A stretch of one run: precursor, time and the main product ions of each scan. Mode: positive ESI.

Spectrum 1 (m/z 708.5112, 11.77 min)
439.2028 9
440.2005 4
495.2650 70
496.2661 19
497.2640 6
551.3287 100
552.3320 30
553.3323 9
607.3915 65
608.3926 29
609.3968 7
663.4529 37
664.4551 23
665.4586 8

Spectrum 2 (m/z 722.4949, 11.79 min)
186.0791 4
439.2056 4
495.2715 37
496.2082 4
496.2603 7
551.2621 10
551.3303 53
552.3323 32
607.3826 34
608.3857 11
609.3745 5
639.4901 24
640.4999 15
663.4437 43
663.5130 5
664.4449 17
664.4951 10
685.4325 100
685.6517 4
686.4355 9

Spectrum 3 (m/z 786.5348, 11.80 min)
122.0927 7
123.0926 5
124.0870 100
124.1197 3
125.0856 8
163.9943 3
184.0730 100
185.0741 10
495.2628 14
496.2656 4
504.2454 3
551.2354 3
551.3311 12
552.3329 5
607.3927 20
608.3916 12
663.4579 15
664.4611 6
685.4380 3
685.4810 2
783.5605 3
784.6157 2

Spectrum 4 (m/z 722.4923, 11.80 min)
439.2061 6
440.2064 5
495.2604 48
496.2611 18
551.3266 51
552.2629 4
552.3293 22
553.3009 4
607.3864 64
608.3330 5
608.3829 20
639.5015 18
640.4884 12
641.5078 7
663.4524 41
664.3781 5
664.4594 14
665.4652 8
685.4359 100

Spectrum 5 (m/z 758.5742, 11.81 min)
94.0648 13
98.0980 3
124.9944 3
164.9254 3
184.0338 4
184.0731 100
185.0763 13
546.9343 3
551.3375 4
639.5130 4
640.5155 6
755.5439 2

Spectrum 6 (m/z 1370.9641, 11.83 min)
663.3718 5
663.4391 14
664.4531 13
708.5085 100
709.3831 5
709.4305 7
709.5126 36
710.5140 5
1156.9854 5

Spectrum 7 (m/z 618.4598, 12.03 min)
80.9456 6
180.1818 4
557.9053 4
560.4348 6
560.4987 100
561.4495 5
561.5117 39
562.5005 11
615.5829 6

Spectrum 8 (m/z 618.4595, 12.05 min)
80.9485 4
138.1033 3
477.9819 5
478.0149 5
560.5034 100
561.5018 33
561.6186 4
562.5045 4
616.5665 4

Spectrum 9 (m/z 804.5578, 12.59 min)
146.9854 15
184.0735 100
185.0775 10
222.8879 7
534.9923 6
621.4821 9
623.5099 7
641.5097 7
747.4930 7

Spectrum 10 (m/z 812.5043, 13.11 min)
112.0209 5
146.9795 10
147.9839 6
184.0717 100
185.0777 23
214.0170 6
470.2809 6
505.2290 8
667.5255 6
754.5499 9
808.5821 6
809.5566 7

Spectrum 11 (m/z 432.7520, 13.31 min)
124.9986 36
163.0131 41
167.0020 11
169.0216 20
171.0317 12
173.0282 10
174.9874 11
176.9807 10
181.0253 29
182.9974 10
184.0727 100
185.0125 11
189.0072 23
191.0359 11
199.0292 10
203.0228 13
204.0199 9
211.0233 17
227.0257 11
239.0669 10
241.0162 10
241.0431 10

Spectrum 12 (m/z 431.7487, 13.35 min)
86.0938 15
102.0869 8
125.0009 21
163.0147 19
170.9962 8
174.9906 10
183.0333 10
184.0731 100
185.0118 11
185.0735 8
189.0050 19
201.0202 9
209.0123 14
211.0245 14
223.0261 12
229.0374 12
249.0368 11
263.0535 7
272.9925 7
335.1635 10
337.1647 8
359.1599 11

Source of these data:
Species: Mus musculus
Instrument: maXis
Health: healthy
Method: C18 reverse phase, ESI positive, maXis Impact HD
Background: antibiotic treated (ampicillin, vancomycin, neomycin, metronidazole)
Extract: methanol-water (7:3)
Material: gall bladder
Treatment: gavage of Tyrosocholic acid
Project: Antibiotic Mice All Tissue
